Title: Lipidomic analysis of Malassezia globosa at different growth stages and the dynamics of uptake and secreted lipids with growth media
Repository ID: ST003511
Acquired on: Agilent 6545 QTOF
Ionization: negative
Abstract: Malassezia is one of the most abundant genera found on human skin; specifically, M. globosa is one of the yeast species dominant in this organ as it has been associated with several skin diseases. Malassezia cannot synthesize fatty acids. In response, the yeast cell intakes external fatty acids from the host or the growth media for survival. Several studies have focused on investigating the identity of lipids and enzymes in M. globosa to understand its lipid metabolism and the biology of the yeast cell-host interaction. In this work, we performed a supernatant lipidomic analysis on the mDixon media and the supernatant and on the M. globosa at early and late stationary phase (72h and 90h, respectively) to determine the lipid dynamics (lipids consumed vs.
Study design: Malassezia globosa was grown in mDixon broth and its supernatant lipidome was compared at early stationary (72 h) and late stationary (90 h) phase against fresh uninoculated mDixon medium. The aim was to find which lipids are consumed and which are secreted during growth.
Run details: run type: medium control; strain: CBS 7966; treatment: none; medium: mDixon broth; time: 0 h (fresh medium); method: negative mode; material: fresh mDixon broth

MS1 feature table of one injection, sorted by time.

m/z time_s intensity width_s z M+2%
134.894 1452 2.7e3 19 - -
1903.114 1452 1.2e3 8 - -
1176.783 1453 2.3e3 7 - -
147.009 1453 1.7e3 6 - -
418.326 1453 1.7e3 18 - -
1827.429 1453 1.9e3 10 - -
274.059 1453 1.2e3 8 - -
156.014 1454 1.3e3 9 - -
1279.102 1454 1.4e3 35 - -
240.061 1455 2.3e3 6 - -
399.294 1455 1.2e3 25 - -
166.042 1455 1.2e3 7 - -
241.057 1456 1.8e3 5 - -
430.305 1456 1.2e3 10 - -
431.303 1456 1.3e3 6 - -
527.449 1457 2.1e3 15 - -
399.312 1457 1.7e3 8 - -
132.923 1457 2.9e3 13 - -
177.001 1457 1.1e3 8 - -
461.329 1457 2.6e3 12 - -
429.304 1457 2.1e3 11 - -
503.321 1457 1.1e3 7 - -
501.306 1457 1.0e3 5 - -
413.309 1458 2.8e3 11 - -
485.317 1458 2.3e3 11 - -
446.320 1458 1.9e3 15 - -
743.141 1458 1.2e3 15 - -
218.928 1459 1.2e3 4 - -
559.316 1459 1.0e3 7 - -
500.365 1459 1.7e3 13 - -
769.621 1459 1.0e3 10 - -
428.308 1459 1.2e3 7 - -
1828.436 1459 1.1e3 2 - -
265.149 1460 1.4e3 8 - -
415.323 1460 2.4e3 4 - -
414.311 1460 1.4e3 25 - -
531.317 1460 1.8e3 6 1 48
447.315 1461 2.6e3 14 - -
503.316 1461 1.2e3 4 - -
490.320 1461 1.1e3 9 - -
118.900 1461 1.1e3 6 - -
515.322 1461 2.4e3 11 - -
116.928 1461 1.8e3 7 - -
528.452 1461 1.2e3 11 - -
257.937 1461 1.0e3 2 - -
755.624 1462 1.9e3 9 1 -
335.012 1462 1.0e3 17 - -
1053.889 1462 1.6e3 5 1 41
471.333 1462 1.2e3 6 - -
415.316 1462 2.6e3 6 - -
487.363 1462 2.3e3 9 - -
559.314 1462 1.0e3 3 - -
186.007 1463 1.7e3 5 - -
414.329 1463 1.1e3 1 - -
1752.411 1463 1.5e3 26 - -
294.182 1464 1.2e3 10 - -
1119.958 1464 1.1e3 6 1 -
201.056 1464 1.8e3 4 - -
764.602 1464 1.8e3 22 1 -
404.102 1464 1.8e3 3 - -
203.001 1464 1.8e3 6 - -
303.055 1464 1.7e3 5 - -
172.064 1464 1.6e3 6 - -
1175.780 1465 3.0e3 6 1 44
277.055 1465 2.2e3 4 - -
276.058 1465 1.8e3 3 - -
147.009 1465 1.7e3 7 - -
216.054 1465 1.6e3 4 - -
129.021 1465 1.2e3 5 - -
304.107 1465 1.2e3 4 - -
203.018 1465 1.1e3 6 - -
145.996 1465 1.1e3 2 - -
405.099 1465 1.1e3 4 - -
374.110 1465 1.0e3 4 - -
375.107 1465 1.0e3 3 - -
318.103 1465 2.8e3 3 - -
319.100 1465 2.5e3 5 - -
275.057 1465 2.5e3 5 - -
203.015 1465 1.7e3 2 - -
202.019 1465 1.3e3 4 - -
713.577 1465 1.2e3 10 1 -
1027.867 1465 1.2e3 31 - -
260.008 1465 1.0e3 6 - -
529.465 1466 3.0e3 7 1 -
217.053 1466 2.4e3 4 - -
205.013 1466 2.2e3 6 - -
156.014 1466 1.6e3 6 - -
274.060 1466 1.5e3 4 - -
305.104 1466 1.5e3 3 - -
200.059 1466 1.4e3 3 - -
317.107 1466 1.3e3 4 - -
289.108 1466 1.1e3 4 - -
165.001 1466 2.2e3 7 - -
173.061 1466 1.8e3 4 - -
247.061 1466 1.4e3 6 - -
357.015 1466 1.0e3 7 - -
190.004 1466 1.7e3 6 - -
685.546 1466 1.0e3 6 - -
114.005 1467 1.9e3 7 - -
713.622 1467 1.6e3 7 - -
